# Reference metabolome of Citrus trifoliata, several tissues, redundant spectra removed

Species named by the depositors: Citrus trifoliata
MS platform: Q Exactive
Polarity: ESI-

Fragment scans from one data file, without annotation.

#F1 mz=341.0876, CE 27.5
         peak      Peak m/z abundance [%]
            1       59.0125            56
            2       71.0125            12
            3       89.0232             7
            4      121.0284           100
            5      133.0647             7
            6      135.0440             8
            7      161.0599            10
            8      177.0397            10
            9      189.0549            33
           10      299.0771             6

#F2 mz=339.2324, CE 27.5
         peak      Peak m/z abundance [%]
            1      163.1119           100
            2      164.1151             5
            3      339.2325            62

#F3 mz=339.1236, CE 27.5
         peak      Peak m/z abundance [%]
            1       65.0019            11
            2       93.0333             8
            3      109.0647             5
            4      119.0491            84
            5      133.0648            25
            6      151.0755             9
            7      175.0756             9
            8      176.0105            11
            9      219.0656            55
           10      339.1234           100

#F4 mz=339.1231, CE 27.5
         peak      Peak m/z abundance [%]
            1       65.0019             9
            2       93.0333             8
            3      109.0646             5
            4      119.0491            82
            5      133.0648            25
            6      151.0753             9
            7      175.0757            10
            8      176.0106             9
            9      219.0656            57
           10      339.1234           100

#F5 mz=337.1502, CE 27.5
         peak      Peak m/z abundance [%]
            1       59.0125           100
            2       70.0045             4
            3      111.0074             3

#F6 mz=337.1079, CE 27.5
         peak      Peak m/z abundance [%]
            1       59.0124            11
            2       65.0019             9
            3       93.0333             8
            4      107.0490            11
            5      119.0491           100
            6      131.0492            12
            7      149.0598            20
            8      173.0598            22
            9      217.0500            74
           10      337.1080           100

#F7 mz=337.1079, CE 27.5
         peak      Peak m/z abundance [%]
            1       65.0019             5
            2       93.0333             7
            3      107.0491             9
            4      119.0491           100
            5      131.0491            10
            6      149.0597            12
            7      173.0599            14
            8      217.0500            56
            9      231.0655             5
           10      337.1079            87

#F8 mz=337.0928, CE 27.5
         peak      Peak m/z abundance [%]
            1       59.0125             4
            2       85.0282            10
            3       87.0075             3
            4       93.0333             7
            5      119.0492             2
            6      163.0391             2
            7      173.0452             2
            8      191.0553           100
            9      192.0591             3
           10      337.0931             3

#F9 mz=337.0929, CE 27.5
         peak      Peak m/z abundance [%]
            1       59.0125             4
            2       67.0176             6
            3       71.0126             3
            4       93.0333            33
            5      111.0440             5
            6      119.0491            17
            7      137.0233             5
            8      155.0339             4
            9      163.0392            17
           10      173.0446           100

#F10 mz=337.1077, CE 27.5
         peak      Peak m/z abundance [%]
            1       59.0125             8
            2       65.0019             5
            3       93.0333             8
            4      107.0489             6
            5      119.0491           100
            6      131.0492            10
            7      149.0597            11
            8      173.0598            14
            9      217.0500            52
           10      337.1079            62

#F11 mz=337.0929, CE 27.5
         peak      Peak m/z abundance [%]
            1       59.0125            11
            2       67.0176             5
            3       93.0333            30
            4      111.0440             6
            5      119.0491            17
            6      137.0234             5
            7      155.0341             5
            8      163.0391            20
            9      173.0446           100
           10      191.0553             8

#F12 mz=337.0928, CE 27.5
         peak      Peak m/z abundance [%]
            1       59.0125             8
            2       71.0125             2
            3       85.0282             4
            4       93.0337             3
            5      119.0491            51
            6      163.0391           100
            7      164.0425             4
            8      173.0446             5
            9      191.0552            20
           10      337.0923             3

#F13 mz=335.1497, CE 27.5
         peak      Peak m/z abundance [%]
            1      117.0335             7
            2      149.0240             8
            3      164.0105            13
            4      189.0550             7
            5      207.0655           100
            6      221.0811             7
            7      233.0814            10
            8      250.0841            11
            9      292.1314            15
           10      335.1494            41

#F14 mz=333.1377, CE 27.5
         peak      Peak m/z abundance [%]
            1       58.9947            15
            2       59.0125             5
            3      102.9847           100
            4      120.9953             8
            5      139.1118             3
            6      163.0059             5

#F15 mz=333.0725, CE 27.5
         peak      Peak m/z abundance [%]
            1       59.0124            29
            2       61.9870           100
            3      108.0204            11
            4      121.0281            13
            5      147.0443            12
            6      152.0102            11
            7      244.1420            16
            8      270.1212            10
            9      288.1322            27
           10      301.1451            44

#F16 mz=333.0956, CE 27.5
         peak      Peak m/z abundance [%]
            1       59.0126           100
            2       71.0126            66
            3       78.9577            84
            4       85.0282            22
            5       89.0232            39
            6      101.0233            32
            7      119.0342            18
            8      152.9947            52
            9      241.0109            25
           10      297.1188            52

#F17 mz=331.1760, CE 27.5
         peak      Peak m/z abundance [%]
            1       59.0125           100
            2       71.0125             7
            3       73.0282             2
            4       85.0283             5
            5      101.0232             5
            6      113.0234             3
            7      159.0811             3
            8      161.0447             3
            9      231.1019             4
           10      289.1681             4

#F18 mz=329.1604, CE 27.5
         peak      Peak m/z abundance [%]
            1       59.0125           100
            2      209.1174             2
            3      225.1492            77
            4      226.1522             4
            5      269.1393            11
            6      329.1611             5

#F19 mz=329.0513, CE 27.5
         peak      Peak m/z abundance [%]
            1       57.0332            13
            2       59.0124            12
            3       71.0125             9
            4       85.0282           100
            5      123.0440            11
            6      125.0233             9
            7      129.0182            10
            8      147.0289            16
            9      191.0188            20
           10      209.0295            36

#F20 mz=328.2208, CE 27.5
         peak      Peak m/z abundance [%]
            1       59.0125             8
            2      111.0804             8
            3      112.0837             5
            4      169.1222             3
            5      197.1175            16
            6      198.1210            28
            7      200.1368             3
            8      292.1986             4
            9      310.2107             3
           10      328.2209           100

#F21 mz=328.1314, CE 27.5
         peak      Peak m/z abundance [%]
            1      199.0392             9
            2      213.0920             5
            3      227.0706             6
            4      241.0865            24
            5      242.0943            43
            6      269.0817           100
            7      270.0852             9
            8      274.0846            64
            9      275.0886             6
           10      328.1313            45

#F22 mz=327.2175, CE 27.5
         peak      Peak m/z abundance [%]
            1       59.0125             5
            2      111.0804            11
            3      169.1225             6
            4      185.1175             4
            5      197.1175            45
            6      199.1332             6
            7      211.1328             4
            8      291.1964             4
            9      309.2067             3
           10      327.2174           100

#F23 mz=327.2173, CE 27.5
         peak      Peak m/z abundance [%]
            1      155.1434             4
            2      171.1016             6
            3      183.1377             7
            4      199.1328             6
            5      211.1341             6
            6      227.1288             5
            7      229.1439           100
            8      230.1483             5
            9      309.2074            12
           10      327.2172            26

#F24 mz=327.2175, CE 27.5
         peak      Peak m/z abundance [%]
            1       57.0332             3
            2       85.0282             7
            3       97.0648             4
            4      171.1017            18
            5      183.1385             4
            6      211.1333            17
            7      221.1172             3
            8      229.1439            12
            9      291.1966             3
           10      327.2174           100

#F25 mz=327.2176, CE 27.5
         peak      Peak m/z abundance [%]
            1       57.0332             4
            2       85.0282            14
            3       97.0647             5
            4      137.0962             4
            5      171.1017            31
            6      183.1382             5
            7      211.1333            21
            8      221.1178             4
            9      229.1439            12
           10      327.2173           100

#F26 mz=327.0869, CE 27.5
         peak      Peak m/z abundance [%]
            1       93.0333             7
            2      119.0491            27
            3      121.0284             7
            4      143.0492             4
            5      163.0391            11
            6      237.0916            15
            7      239.1070             5
            8      283.0974            38
            9      284.1007             4
           10      327.0871           100

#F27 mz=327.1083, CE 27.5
         peak      Peak m/z abundance [%]
            1       59.0125           100
            2       71.0125            52
            3       73.0282            56
            4       83.0125            24
            5       85.0282            70
            6      101.0232            46
            7      119.0493            19
            8      125.0234            20
            9      129.0183            20
           10      205.0347            22

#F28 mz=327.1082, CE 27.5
         peak      Peak m/z abundance [%]
            1       59.0125           100
            2       71.0125            47
            3       73.0281            54
            4       83.0125            18
            5       85.0282            60
            6      101.0232            45
            7      113.0232            17
            8      119.0490            16
            9      125.0233            12
           10      205.0346            20

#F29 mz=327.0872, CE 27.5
         peak      Peak m/z abundance [%]
            1       93.0333            31
            2      119.0491            91
            3      131.0488             7
            4      143.0492            23
            5      163.0391            48
            6      211.0756             9
            7      237.0915            10
            8      265.0863            20
            9      283.0977            17
           10      327.0874           100

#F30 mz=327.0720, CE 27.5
         peak      Peak m/z abundance [%]
            1       57.0333            24
            2       72.9918            14
            3       81.0332            15
            4       85.0282           100
            5       99.0074            14
            6      111.0077            21
            7      121.0284            19
            8      125.0232            32
            9      129.0184            34
           10      205.0348            46

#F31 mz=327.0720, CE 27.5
         peak      Peak m/z abundance [%]
            1       57.0332            17
            2       71.0126             6
            3       83.0126            10
            4       85.0282           100
            5      101.0233             6
            6      111.0076            22
            7      121.0284            20
            8      129.0182            42
            9      205.0347            17
           10      209.0295             6

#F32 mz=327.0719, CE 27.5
         peak      Peak m/z abundance [%]
            1       59.0125            11
            2       71.0125            10
            3       72.9918            26
            4       81.0333            38
            5       85.0282            11
            6       99.0075            18
            7      121.0286             9
            8      125.0234           100
            9      143.0340            17
           10      205.0347            61

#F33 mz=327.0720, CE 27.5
         peak      Peak m/z abundance [%]
            1       57.0332            17
            2       71.0126             7
            3       83.0127             7
            4       85.0282           100
            5      101.0232             6
            6      111.0076            19
            7      121.0284            19
            8      129.0183            39
            9      205.0346            16
           10      209.0297             7

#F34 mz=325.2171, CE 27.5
         peak      Peak m/z abundance [%]
            1       59.0125             4
            2      149.0961            91
            3      150.0996             4
            4      163.1118           100
            5      164.1154             5
            6      183.0112            41
            7      184.0181             4
            8      197.0266             3
            9      216.0095             3
           10      325.2173            83

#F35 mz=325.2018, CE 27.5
         peak      Peak m/z abundance [%]
            1       59.0125            10
            2      151.1117            16
            3      153.1275            16
            4      197.1169            20
            5      199.1332            36
            6      215.1282            26
            7      227.1283           100
            8      229.1439            56
            9      307.1911            19
           10      325.2057            13

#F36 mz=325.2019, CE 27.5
         peak      Peak m/z abundance [%]
            1       59.0125             9
            2      151.1121             5
            3      197.1175            11
            4      199.1334            33
            5      209.1175             8
            6      215.1284             8
            7      227.1284           100
            8      229.1441            17
            9      307.1915            15
           10      325.2022            19

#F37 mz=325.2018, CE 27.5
         peak      Peak m/z abundance [%]
            1       57.0332            10
            2       59.0124            11
            3       71.0489             9
            4      109.0647            36
            5      169.1222            10
            6      197.1176            73
            7      199.1334             7
            8      211.1332            45
            9      237.1481             8
           10      325.2016           100

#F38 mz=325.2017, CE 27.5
         peak      Peak m/z abundance [%]
            1       83.0491             6
            2      127.0754            15
            3      185.1175            15
            4      197.1175            16
            5      209.1176           100
            6      238.1196             6
            7      289.1811             6
            8      307.1912            81
            9      308.1942             7
           10      325.2018            31

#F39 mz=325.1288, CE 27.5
         peak      Peak m/z abundance [%]
            1       57.0331            41
            2       59.0125           100
            3       83.0490            32
            4       87.0438            88
            5      121.0284            41
            6      137.0958            23
            7      183.0111            17
            8      195.1384            26
            9      237.1487            89
           10      270.0486            18

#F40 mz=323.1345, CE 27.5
         peak      Peak m/z abundance [%]
            1       59.0125           100
            2       71.0124             4
            3       89.0231             3
            4      113.0228             2

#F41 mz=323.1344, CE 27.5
         peak      Peak m/z abundance [%]
            1       59.0125           100
            2       71.0125            23
            3       72.9916             3
            4       85.0282             6
            5       89.0231            20
            6      101.0232            12
            7      113.0233             9
            8      119.0340             7
            9      323.1343            25

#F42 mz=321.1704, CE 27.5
         peak      Peak m/z abundance [%]
            1       95.0489            64
            2      109.0649            13
            3      125.0960            59
            4      149.0596            13
            5      151.0754           100
            6      171.1016            16
            7      185.1176            19
            8      265.1440            34
            9      303.1604            16
           10      321.1702            61

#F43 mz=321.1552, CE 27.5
         peak      Peak m/z abundance [%]
            1       59.0125            93
            2       71.0125            51
            3       85.0283            10
            4       89.0231            47
            5      101.0232            34
            6      113.0233            19
            7      119.0338            23
            8      141.0914            15
            9      191.1103             7
           10      321.1560           100

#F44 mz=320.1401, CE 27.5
         peak      Peak m/z abundance [%]
            1      116.0494            60
            2      117.0527             2
            3      131.0363             2
            4      146.0602             4
            5      163.0870             3
            6      165.0183             2
            7      177.1021             2
            8      187.0868            50
            9      188.0903             3
           10      320.1399           100

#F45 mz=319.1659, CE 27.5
         peak      Peak m/z abundance [%]
            1       58.0285             8
            2       91.0540             7
            3      129.1022            69
            4      147.0441            22
            5      154.0862             9
            6      164.0707            63
            7      171.1130            55
            8      233.1653            34
            9      275.1764             6
           10      319.1657           100

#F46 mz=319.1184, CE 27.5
         peak      Peak m/z abundance [%]
            1      161.0234            18
            2      173.0235             6
            3      174.0315             8
            4      187.0391             4
            5      201.0186           100
            6      202.0229             7
            7      203.0342            51
            8      229.0498             5
            9      287.0924            44
           10      319.1187             5

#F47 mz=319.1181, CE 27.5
         peak      Peak m/z abundance [%]
            1      175.0394            22
            2      185.0235            46
            3      187.0387            14
            4      203.0342           100
            5      218.0214            31
            6      229.0502            32
            7      234.0524            15
            8      243.1021            14
            9      287.0926            44
           10      319.1177            31

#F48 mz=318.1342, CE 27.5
         peak      Peak m/z abundance [%]
            1      113.0597             9
            2      121.0285             9
            3      121.0648            14
            4      151.0266            30
            5      183.0166            22
            6      191.0583             6
            7      204.0660             7
            8      228.0653             6
            9      286.1083            17
           10      318.1343           100

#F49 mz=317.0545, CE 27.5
         peak      Peak m/z abundance [%]
            1       71.0124             7
            2       78.9847             5
            3       79.9560             6
            4       80.9638            50
            5       94.9796            12
            6      148.9904             5
            7      152.9853             5
            8      164.9853             9
            9      225.0069            13
           10      317.0542           100

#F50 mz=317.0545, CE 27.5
         peak      Peak m/z abundance [%]
            1       71.0125             4
            2       78.9846             3
            3       79.9559             5
            4       80.9639            39
            5       94.9796             9
            6      148.9904             4
            7      152.9854             4
            8      164.9853             7
            9      225.0068            12
           10      317.0544           100

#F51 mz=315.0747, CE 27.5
         peak      Peak m/z abundance [%]
            1      243.1388            10
            2      256.0251            23
            3      257.0327            75
            4      258.0353             5
            5      270.0041            20
            6      284.0199             5
            7      285.0279            57
            8      300.0513           100
            9      301.0549             8
           10      315.0768            20

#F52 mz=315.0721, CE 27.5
         peak      Peak m/z abundance [%]
            1       71.0126             2
            2      108.0205            86
            3      109.0285            27
            4      151.0387             2
            5      152.0106            53
            6      153.0185            26
            7      165.0186             3
            8      315.0721           100

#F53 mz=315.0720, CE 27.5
         peak      Peak m/z abundance [%]
            1       71.0125             4
            2       85.0283             5
            3      108.0205           100
            4      109.0285            26
            5      121.0283             2
            6      123.0078             2
            7      151.0391             2
            8      152.0106            89
            9      153.0185            31
           10      315.0721            90

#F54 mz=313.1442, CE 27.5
         peak      Peak m/z abundance [%]
            1       85.0281             1
            2      145.0286             3
            3      173.0238             1
            4      174.0313            11
            5      183.0807             1
            6      206.0211             8
            7      213.0550             3
            8      227.0708             1
            9      228.0782             2
           10      313.1443           100

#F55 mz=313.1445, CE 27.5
         peak      Peak m/z abundance [%]
            1       85.0282             2
            2      145.0284            15
            3      146.0369             2
            4      173.0235             7
            5      174.0313            44
            6      178.0264             2
            7      206.0214            37
            8      214.0632             2
            9      255.1026             3
           10      313.1445           100

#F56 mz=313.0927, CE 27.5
         peak      Peak m/z abundance [%]
            1       59.0124             5
            2       71.0125            17
            3       73.0282             4
            4       85.0282            17
            5      101.0231             8
            6      107.0490           100
            7      108.0526             3
            8      113.0234             7
            9      151.0392             6
           10      161.0447             9

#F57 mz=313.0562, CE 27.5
         peak      Peak m/z abundance [%]
            1       55.0175             2
            2       57.0332            14
            3       59.0125             6
            4       71.0125             2
            5       85.0282           100
            6      111.0073             3
            7      121.0282             7
            8      129.0182             6
            9      147.0288            11
           10      191.0189            10

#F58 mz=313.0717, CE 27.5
         peak      Peak m/z abundance [%]
            1      121.0284           100
            2      122.0316             3
            3      174.0314             3
            4      181.0650             4
            5      206.0213             2
            6      225.0551             7
            7      313.0717            14

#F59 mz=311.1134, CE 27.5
         peak      Peak m/z abundance [%]
            1       59.0125           100
            2       71.0126             3
            3      101.0235             2
            4      269.1042             2

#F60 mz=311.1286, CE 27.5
         peak      Peak m/z abundance [%]
            1       59.0125             3
            2       83.0489            16
            3      145.0284             7
            4      173.0235             3
            5      174.0313            19
            6      175.0391            11
            7      206.0213            16
            8      227.0710             7
            9      293.2118             4
           10      311.1287           100
